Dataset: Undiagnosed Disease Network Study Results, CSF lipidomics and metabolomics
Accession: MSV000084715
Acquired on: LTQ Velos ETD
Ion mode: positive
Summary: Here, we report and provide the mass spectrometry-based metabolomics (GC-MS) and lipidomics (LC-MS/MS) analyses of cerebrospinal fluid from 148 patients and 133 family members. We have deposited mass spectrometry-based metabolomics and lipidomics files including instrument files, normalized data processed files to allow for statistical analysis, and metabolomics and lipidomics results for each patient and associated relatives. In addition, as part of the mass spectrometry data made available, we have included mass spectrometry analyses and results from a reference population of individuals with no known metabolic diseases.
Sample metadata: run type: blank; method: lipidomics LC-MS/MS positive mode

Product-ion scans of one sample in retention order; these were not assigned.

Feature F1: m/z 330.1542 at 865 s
dominant (70-100%): 186.1053,270.1754
major (30-70%): 268.3033,271.9206,313.2365
minor (10-30%): 145.1420,207.1768,237.2462,258.2036,269.3370,270.8574,272.9028,311.1965,312.2639
trace (0-10%): 177.2165,220.1832,256.2927,293.0976

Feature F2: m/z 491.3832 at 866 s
dominant (70-100%): 371.1623
major (30-70%): 164.9203,270.2426,357.1471
minor (10-30%): 372.1658,435.1212,474.1939
trace (0-10%): 92.0411,93.1059,110.0497,114.9860,228.1949,233.9762,308.1692,350.3281,381.1861,460.4239,464.7466

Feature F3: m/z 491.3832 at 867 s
dominant (70-100%): 432.7674,455.1052,482.7215
major (30-70%): 270.1788,283.3106,371.2006,406.1921,406.9386,431.0723,473.2665,474.3391
minor (10-30%): 357.2009,374.1115,433.8052,435.0431,447.9488,456.1228,483.4613

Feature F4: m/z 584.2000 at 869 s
dominant (70-100%): 535.0406
minor (10-30%): 237.0538,239.0438
trace (0-10%): 238.0710,313.1571,371.0721,373.0795,535.7333

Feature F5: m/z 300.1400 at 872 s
dominant (70-100%): 283.1084
major (30-70%): 282.1658
minor (10-30%): 240.9437
trace (0-10%): 80.9978,104.1171,158.1564,185.2284,187.8367,222.9280,240.0788,241.7803,243.1306,245.0804,246.1997,254.1137,258.9523,263.9538,270.0544

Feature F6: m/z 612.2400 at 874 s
dominant (70-100%): 595.2953
major (30-70%): 521.0953
minor (10-30%): 355.0822,357.0923,527.1302,552.1243,553.7164,554.5159,562.9634,575.5402,579.0076,594.1918
trace (0-10%): 297.1586,367.2353,505.1481,520.0661,535.0034,603.9200

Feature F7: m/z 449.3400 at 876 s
dominant (70-100%): 149.0233,150.0262
minor (10-30%): 155.9777,157.8111,227.2547,236.0832

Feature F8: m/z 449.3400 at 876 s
dominant (70-100%): 141.0828
major (30-70%): 142.1628,289.0432,290.2100,291.1847,308.2790,309.2571,364.9440,389.1310,431.2415
minor (10-30%): 143.1517,307.2422,363.8858,390.0569,390.9771,407.0885,413.1921,432.2738

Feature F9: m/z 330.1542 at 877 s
dominant (70-100%): 186.0221,268.3254,270.2763
major (30-70%): 145.1769,207.2117,272.2633,312.2682,313.2928
minor (10-30%): 130.1577,148.1292,187.0343,227.1940,238.2623,258.2485,294.0734,311.2601
trace (0-10%): 245.0824,271.2908

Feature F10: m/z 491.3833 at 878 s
dominant (70-100%): 371.1628
major (30-70%): 164.9203,270.2424,357.1468
minor (10-30%): 372.1682,381.1804,462.1598,474.1942,491.3774
trace (0-10%): 90.8886,191.1297,202.8415,277.1675,316.0951,383.4465,489.7424

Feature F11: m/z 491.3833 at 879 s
dominant (70-100%): 433.0528,473.2612,483.0027
major (30-70%): 270.3391,371.2284,405.8952,406.8807,431.0147,455.1885,474.2466
minor (10-30%): 164.9690,403.2251,432.0227,434.1407,435.3538,453.4168,454.5409,455.8898

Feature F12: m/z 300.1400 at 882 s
dominant (70-100%): 282.3339
major (30-70%): 241.1053,283.2386
minor (10-30%): 225.2647,244.7692,264.0747
trace (0-10%): 109.0898,149.1165,160.0325,168.1126,171.2177,204.0361,211.1492,227.9228,242.1667,254.2614,257.1913,259.1835

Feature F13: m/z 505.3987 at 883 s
dominant (70-100%): 371.1615,385.1777
major (30-70%): 164.9215
minor (10-30%): 137.9654,191.9611,271.0033,400.2040,429.5172,491.9413,493.4359,503.6063

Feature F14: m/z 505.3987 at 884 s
dominant (70-100%): 497.0009
major (30-70%): 447.1067,487.4214,488.3150
minor (10-30%): 384.9854,419.8304,420.9756,445.0833,445.8210,448.1418,469.0277
trace (0-10%): 164.9314,283.1910,387.1734,389.3705,470.0478,475.7183,486.2679

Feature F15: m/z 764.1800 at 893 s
dominant (70-100%): 746.9219
minor (10-30%): 656.9873,729.0886
trace (0-10%): 678.7998,706.1462,713.1140,728.4480,745.5363,747.6630

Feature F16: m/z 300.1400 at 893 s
dominant (70-100%): 282.1171
major (30-70%): 215.0255,245.1509,283.1925
minor (10-30%): 196.0887,203.0909,208.1935,219.1877,232.1942,240.1300,241.3017,243.3004,257.1369,258.1530,263.8458,264.8255
trace (0-10%): 192.1735,205.1012

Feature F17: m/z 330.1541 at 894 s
dominant (70-100%): 186.0054,270.1646
major (30-70%): 145.0696,207.1085,268.2317,312.2143,313.1194
minor (10-30%): 73.1031,238.2588,245.0787,258.1475,269.3321,270.9155,272.0482
trace (0-10%): 213.1935,234.0213,237.2540,293.9319

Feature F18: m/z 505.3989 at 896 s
dominant (70-100%): 496.7211
major (30-70%): 420.8928,447.2498,487.3077,488.1351
minor (10-30%): 279.2726,282.0421,283.0453,385.3011,417.1305,443.1016,445.0052,461.0198,467.0593,469.1362,470.1822,475.1092,497.4212

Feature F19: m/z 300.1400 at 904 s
dominant (70-100%): 283.1754
major (30-70%): 168.1496,245.2524,282.1347
minor (10-30%): 153.1194,169.9224,171.2064,189.1660,214.8780,230.2086,240.7254,258.9374
trace (0-10%): 151.1705,161.1476,197.0625,229.1234,271.3097,281.2170

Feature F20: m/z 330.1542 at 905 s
dominant (70-100%): 186.1574,270.2099,312.2364
major (30-70%): 207.1786,268.3209,269.2214,272.2190
minor (10-30%): 130.1255,145.1246,170.9375,187.0819,244.8346,254.0061,255.0843,258.1420,270.9721,311.2774,313.1887

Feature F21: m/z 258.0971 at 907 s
dominant (70-100%): 240.2141,241.1183
major (30-70%): 197.9717,199.8456,216.0587
minor (10-30%): 116.0565,176.0020,183.1373,187.1638,190.0246,212.0789,217.0090,221.9398,230.2184,241.9361
trace (0-10%): 150.0140,195.2078,223.0840

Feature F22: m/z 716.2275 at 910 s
dominant (70-100%): 355.0699
major (30-70%): 237.0791,341.0175
minor (10-30%): 223.0632,266.9986,281.0511,285.0093,299.0616,359.0283,429.0883
trace (0-10%): 147.0654,149.0448,163.0604,207.0322,221.0841,225.0429,311.0974,371.1008

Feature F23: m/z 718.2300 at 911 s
dominant (70-100%): 237.0790,355.0695,357.0676
major (30-70%): 239.0751,281.0508,341.0169,343.0150,356.0698
minor (10-30%): 149.0445,223.0630,238.0800,266.9987,283.0473,285.0083,342.0176,359.0265,361.0264,431.0861

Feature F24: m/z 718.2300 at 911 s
dominant (70-100%): 668.9750
major (30-70%): 431.0537,683.0838
minor (10-30%): 357.0520,373.0447,429.0115,430.0216,446.1143,447.0324,653.0475
trace (0-10%): 281.0741,355.0651,356.0306,371.0491,372.1019,445.0696,521.0905,667.2019

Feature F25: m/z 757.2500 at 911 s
dominant (70-100%): 739.4456
major (30-70%): 699.2924,720.9807
minor (10-30%): 351.2888,419.3031,469.2007,521.4546,534.3867,641.0942,672.0363,690.8514,697.1931,700.1939,711.7368,713.2133,719.4264,722.3809,728.0506

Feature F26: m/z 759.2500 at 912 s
dominant (70-100%): 741.5708
major (30-70%): 281.1711,429.3578,505.2125,630.4479,641.0867,643.1306,673.9722,674.9304,697.5887,699.1623,699.7670,701.3034,722.5478,723.5817,742.3230,750.4375
minor (10-30%): 698.3197

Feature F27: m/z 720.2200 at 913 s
dominant (70-100%): 671.0499
major (30-70%): 431.0507,433.0654,685.1144
minor (10-30%): 357.1526,432.0663,447.0767,448.1235,449.0956,655.0875
trace (0-10%): 283.1049,356.0974,359.0072,373.1305,374.1652,375.1113,430.0721,446.1506

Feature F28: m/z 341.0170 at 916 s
dominant (70-100%): 324.9330,325.9662
minor (10-30%): 281.0239,285.2919,305.3063,323.2430
trace (0-10%): 98.9891,135.1372,193.1132,199.2388,253.1149,255.1357,267.1814,281.9060,282.6895,298.0879,299.0395,306.9709

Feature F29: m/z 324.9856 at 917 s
dominant (70-100%): 265.0219,266.8412,307.2484
major (30-70%): 306.2640
minor (10-30%): 163.2128,168.9309,178.9193,211.0330,218.9392,226.2182,251.2684,261.2449,263.1853,281.0063,283.8524,286.9730,289.2757,293.2574

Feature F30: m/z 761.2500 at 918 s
dominant (70-100%): 743.6818
major (30-70%): 700.9487,703.0674,725.1223,742.8925,744.6289
minor (10-30%): 183.8080,478.1803,536.2520,587.4310,642.5774,661.8468,676.3131,700.2711,701.7217,704.0664,716.9547,753.4637

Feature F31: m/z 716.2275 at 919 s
dominant (70-100%): 355.0695
major (30-70%): 237.0790,281.0505,341.0173
minor (10-30%): 223.0633,266.9984,285.0092,299.0617,359.0287,429.0879
trace (0-10%): 147.0658,149.0445,163.0605,207.0318,221.0832,225.0432,311.0983,371.0995

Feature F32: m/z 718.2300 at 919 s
dominant (70-100%): 668.9883
major (30-70%): 431.0317,683.0834
minor (10-30%): 371.0997,373.0967,429.0138,430.0161,445.1101,447.0386
trace (0-10%): 281.0109,297.0728,355.0057,357.0620,372.1330,446.1288,521.0912,653.1642,667.3231

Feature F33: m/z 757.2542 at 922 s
dominant (70-100%): 697.2881
major (30-70%): 310.7281,469.5008,637.4541,672.6072,699.3261,700.1794,720.7571,721.4742,722.8206,738.7848
minor (10-30%): 621.0164,629.1982,671.6489,676.0552,681.4849,698.0918,703.2309

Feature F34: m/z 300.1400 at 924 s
dominant (70-100%): 282.1867,283.1453
major (30-70%): 214.9583,240.2094,241.1898
minor (10-30%): 131.0464,168.1684,178.1677,182.0397,228.2689,229.1735,232.1923,242.0854,258.3006
trace (0-10%): 194.2482,243.8867,244.8543,268.1380

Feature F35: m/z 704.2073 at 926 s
dominant (70-100%): 355.0695
major (30-70%): 223.0634,281.0508
minor (10-30%): 266.9987,285.0096,299.0609,341.0174,359.0282
trace (0-10%): 133.0859,149.0439,207.0318,225.0435,256.9641,371.0988,429.0887,469.3310

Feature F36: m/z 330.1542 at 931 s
dominant (70-100%): 330.1551
minor (10-30%): 145.1043,186.0580
trace (0-10%): 258.0975

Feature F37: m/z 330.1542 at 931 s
dominant (70-100%): 186.1112,270.1893
major (30-70%): 145.0676,207.1803,312.3481
minor (10-30%): 213.1248,237.2499,245.0693,254.1336,256.0582,257.9437,269.2477,272.1488,273.0705,288.7996,294.1234,311.2995,313.2392

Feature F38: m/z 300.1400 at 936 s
dominant (70-100%): 282.2150,283.3051
major (30-70%): 240.0734,245.1292
minor (10-30%): 139.1700,183.8500,208.1226,209.9077,241.2128,254.3039,263.0324,265.2588
trace (0-10%): 140.1116,168.0969,180.9903,188.1152,225.2514,257.9245

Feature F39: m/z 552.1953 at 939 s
dominant (70-100%): 470.3901,535.4556
major (30-70%): 418.3568,419.4213,494.1983,495.1734,534.3588,543.5934
minor (10-30%): 239.1716,401.3147,466.8168,467.9411,491.4269,492.1804,492.9828,496.3905,508.3732,533.6118

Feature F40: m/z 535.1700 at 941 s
dominant (70-100%): 517.4126,526.7225
major (30-70%): 416.9731,475.2826,477.0465,499.1411,516.7545,518.3313
minor (10-30%): 403.2737,450.2591,451.0231,452.5315,474.5262,476.2183,477.8166,490.6954,497.3048,515.5165

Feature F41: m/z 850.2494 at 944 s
dominant (70-100%): 355.0695
major (30-70%): 281.0505,341.0174
minor (10-30%): 149.0447,207.0304,223.0631,266.9993,285.0088,299.0612,359.0283
trace (0-10%): 220.0543,225.0408,244.9559,250.7723,371.0972,415.0356,429.0896,469.8469

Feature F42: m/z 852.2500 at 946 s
dominant (70-100%): 817.0958
minor (10-30%): 355.0030,356.0343,357.0655,371.0371,815.7734
trace (0-10%): 281.0062,373.0220,429.0222,430.1268,431.0997,445.0533,447.1068,503.1046,504.0912,505.0759,578.2604,579.0809

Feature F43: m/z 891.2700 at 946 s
dominant (70-100%): 806.0546
major (30-70%): 431.0871,659.0397,669.0751,714.8514,760.1455,828.4650,832.7800,873.4654
minor (10-30%): 249.1019,444.9385,500.1163,661.7474,748.5294,817.3013,855.2090,858.6300,875.6462

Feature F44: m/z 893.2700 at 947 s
dominant (70-100%): 857.2772
major (30-70%): 671.3762,683.5418,791.8712,807.7606,808.3703,833.3161
minor (10-30%): 545.0782,593.4635,596.6168,609.2769,631.1823,761.3126,802.7781,834.8578,853.3502,875.1785
trace (0-10%): 446.9235

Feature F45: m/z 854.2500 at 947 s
dominant (70-100%): 819.3212
major (30-70%): 357.1400,818.6620
minor (10-30%): 355.1225,356.0542,358.0588,373.0631,431.1587,447.0643,505.0884
trace (0-10%): 358.9808,371.0070,432.1441,448.1909,506.1203,579.2845,581.1959,817.3785

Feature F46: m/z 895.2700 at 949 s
dominant (70-100%): 810.6710,831.7163,839.3665,857.3887
major (30-70%): 449.0924,450.0891,451.0304,543.0142,648.3628,832.3828,866.1627
minor (10-30%): 339.0991,375.9259,559.2618,610.8746,729.9630,851.9608,877.6941

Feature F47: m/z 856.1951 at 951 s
dominant (70-100%): 821.2719
major (30-70%): 820.6164

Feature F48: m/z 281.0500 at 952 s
dominant (70-100%): 207.1251,281.0508
major (30-70%): 206.2106,245.2814,263.2656
minor (10-30%): 150.9560,165.0712,205.1171,220.9043,223.1585,235.1895
trace (0-10%): 105.1245,150.0418,163.0925,168.1011,222.2334,239.2296,246.2469

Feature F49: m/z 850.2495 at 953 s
dominant (70-100%): 355.0694
major (30-70%): 281.0497,341.0176
minor (10-30%): 147.0654,149.0446,223.0628,266.9985,285.0092,299.0627,359.0278
trace (0-10%): 103.0994,110.8455,221.0868,225.0434,314.2725,429.1002,507.8239,778.2723

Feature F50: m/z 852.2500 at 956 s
dominant (70-100%): 817.1591
major (30-70%): 355.0181,816.5472
minor (10-30%): 356.0789,357.0022,371.0685,372.9948,447.0658,579.1483
trace (0-10%): 280.9964,429.2119,430.2336,431.1251,445.0423,445.9939,503.0816,505.1577,578.2271

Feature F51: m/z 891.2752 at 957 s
dominant (70-100%): 755.8297
major (30-70%): 775.2431,806.8606,823.8522,830.5200,831.5351,847.4461,854.7504
minor (10-30%): 283.3455,414.4440,595.9994,653.4572,731.9949,806.1284,832.8779,855.3702,873.5189
trace (0-10%): 770.6439

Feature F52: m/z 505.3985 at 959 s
dominant (70-100%): 497.1351
major (30-70%): 283.0458,445.1368,487.6719
minor (10-30%): 155.1779,207.1190,239.2501,252.2680,281.1493,385.0158,417.2943,419.6662,447.3643,448.1938,468.7732,469.8748,483.1995,488.7666

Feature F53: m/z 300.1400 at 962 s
dominant (70-100%): 300.1436
minor (10-30%): 282.2485,283.2548
trace (0-10%): 85.0667,108.0594,167.8452,177.0373,194.1415,199.0924,210.1389,214.9047,225.0085,228.8445,240.0669,242.2268,244.2070,256.0031,271.1355

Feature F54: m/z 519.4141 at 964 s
dominant (70-100%): 459.2107,461.1961
major (30-70%): 356.9640,401.1851,433.8800,434.8239,462.1954,475.1185,477.1163,483.0196,484.0070,500.8381,501.6120,502.3092,503.1786
minor (10-30%): 371.3123,402.9987,442.3362

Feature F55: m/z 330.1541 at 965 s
dominant (70-100%): 186.0724
major (30-70%): 207.1778,268.2314,269.2790,270.2775,312.2415
minor (10-30%): 145.1402,238.2169,258.2451,271.1260,272.2142,284.1671,294.0186,311.0974,313.2646
trace (0-10%): 73.0613,237.2358,288.3101

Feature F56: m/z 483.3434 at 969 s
dominant (70-100%): 329.1472,343.2151,423.0971,465.3556
major (30-70%): 425.0511,466.4595
minor (10-30%): 330.1446,424.1277,474.8933

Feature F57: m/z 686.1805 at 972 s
dominant (70-100%): 355.0698
major (30-70%): 223.0636,281.0509
minor (10-30%): 225.0429,266.9989,285.0092,299.0616,341.0175,429.0886
trace (0-10%): 149.0449,207.0321,297.0821,359.0277,371.1014,668.4396

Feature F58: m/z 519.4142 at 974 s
dominant (70-100%): 501.3801
major (30-70%): 403.1884,434.9319,459.0029,461.1337,477.1506,483.0723,502.2013
minor (10-30%): 311.2221,393.3946,399.0147,401.1590,431.1933,433.9231,460.1262,476.0729,492.5236,503.0142

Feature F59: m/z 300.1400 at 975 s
dominant (70-100%): 283.3183
major (30-70%): 282.2956
minor (10-30%): 168.0108,190.1681,225.0653,240.2061,241.9994,242.8204,245.2301,254.2543,257.8223,258.9301,291.6815
trace (0-10%): 143.0757,197.1759,199.2004,256.1935,264.2998

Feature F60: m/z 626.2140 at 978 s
dominant (70-100%): 355.0695
major (30-70%): 223.0630,281.0498
minor (10-30%): 266.9984,285.0095,299.0600,341.0166
trace (0-10%): 99.9732,207.0302,214.2062,228.2768,275.9588,283.2647,429.0810,464.4094,502.4534,541.4385,583.3644

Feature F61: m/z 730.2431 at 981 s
dominant (70-100%): 355.0695
major (30-70%): 341.0170
minor (10-30%): 223.0630,266.9987,281.0508,285.0092,299.0613,359.0278,429.0879
trace (0-10%): 147.0656,149.0447,207.0322,221.0842,225.0431,251.0944,371.1005

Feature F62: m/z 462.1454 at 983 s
dominant (70-100%): 342.0179
major (30-70%): 341.0169,360.0289
minor (10-30%): 149.0454,359.0262,430.0888
trace (0-10%): 147.0647,233.8160,308.9386,405.1876

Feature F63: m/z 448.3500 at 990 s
dominant (70-100%): 431.9720
major (30-70%): 141.1056,289.0580,290.0812
minor (10-30%): 85.0606,99.0806,142.1179,307.1613,308.1582
trace (0-10%): 100.0582,149.0106,150.0885

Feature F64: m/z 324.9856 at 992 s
dominant (70-100%): 324.9861
trace (0-10%): 309.9628

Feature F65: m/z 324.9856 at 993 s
dominant (70-100%): 307.2071
major (30-70%): 265.0314
minor (10-30%): 193.1143,251.0780,269.1984,278.9928,281.2446,283.0804,289.2602,293.3031,306.0924
trace (0-10%): 83.8997,234.1058,254.0230,259.2050,288.1552,291.2682,316.2673

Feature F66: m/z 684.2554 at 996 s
dominant (70-100%): 355.0696
minor (10-30%): 221.0843,223.0641,266.9987,281.0509,285.0089,299.0614,341.0168
trace (0-10%): 131.1376,147.0651,149.0446,199.7833,225.0415,329.8545,359.0298,400.9854,415.0355,429.0857

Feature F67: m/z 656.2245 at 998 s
dominant (70-100%): 607.1806
minor (10-30%): 237.0716,606.5280
trace (0-10%): 311.0768,371.1083

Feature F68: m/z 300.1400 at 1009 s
dominant (70-100%): 283.2563
major (30-70%): 168.1692,240.9437,264.1060,282.2465
minor (10-30%): 182.1124,240.1976,258.2910
trace (0-10%): 199.0980,207.0425,208.2578,210.2352,225.1815,263.1104,272.2758

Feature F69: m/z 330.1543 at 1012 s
dominant (70-100%): 186.0451,270.2123
major (30-70%): 268.3112,272.1237,312.2156,313.1982
minor (10-30%): 130.0316,207.1821,238.2192,244.9188,258.0222,269.2460,294.1888,311.2953
trace (0-10%): 148.1614,211.0776,266.9924,271.1122

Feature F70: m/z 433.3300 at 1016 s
dominant (70-100%): 127.0884,141.0630,275.0929,289.0447
major (30-70%): 85.0684
minor (10-30%): 99.0515,148.9708,293.1035,307.1318,415.1393,416.2465
trace (0-10%): 83.1194,320.8927,322.9224,373.0835,375.0685,397.1377,424.6785

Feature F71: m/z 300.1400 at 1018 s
dominant (70-100%): 283.1678
major (30-70%): 282.1987
minor (10-30%): 149.9456,214.9946,240.1425,241.0742,241.9618,263.7117
trace (0-10%): 112.0329,168.1646,221.9855,225.2731,236.9619,254.2022,258.9880,265.3155,270.2041,272.2094

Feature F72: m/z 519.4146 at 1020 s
dominant (70-100%): 461.1346,501.4952
major (30-70%): 435.0717,459.1633,502.3850,510.5196
minor (10-30%): 334.1798,363.1656,392.8242,401.1249,403.2227,433.9571,460.1135,477.3632,483.2237,484.1693,503.4624
trace (0-10%): 462.0182

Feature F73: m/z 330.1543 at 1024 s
dominant (70-100%): 186.0663,270.1514
major (30-70%): 207.1760,272.1600,311.3639,312.2518
minor (10-30%): 198.1640,238.2211,256.2620,258.1410,270.9629,313.2244
trace (0-10%): 129.9760,215.2195,237.1847,254.0984,293.7769,314.7791

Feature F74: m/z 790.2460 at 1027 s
dominant (70-100%): 237.0792,355.0695
major (30-70%): 281.0502,341.0178
minor (10-30%): 149.0439,266.9985,285.0071,299.0612,359.0265,415.0405,507.2481
trace (0-10%): 153.9513,223.0640,225.0431,429.0883,534.8069,643.5089,732.2997
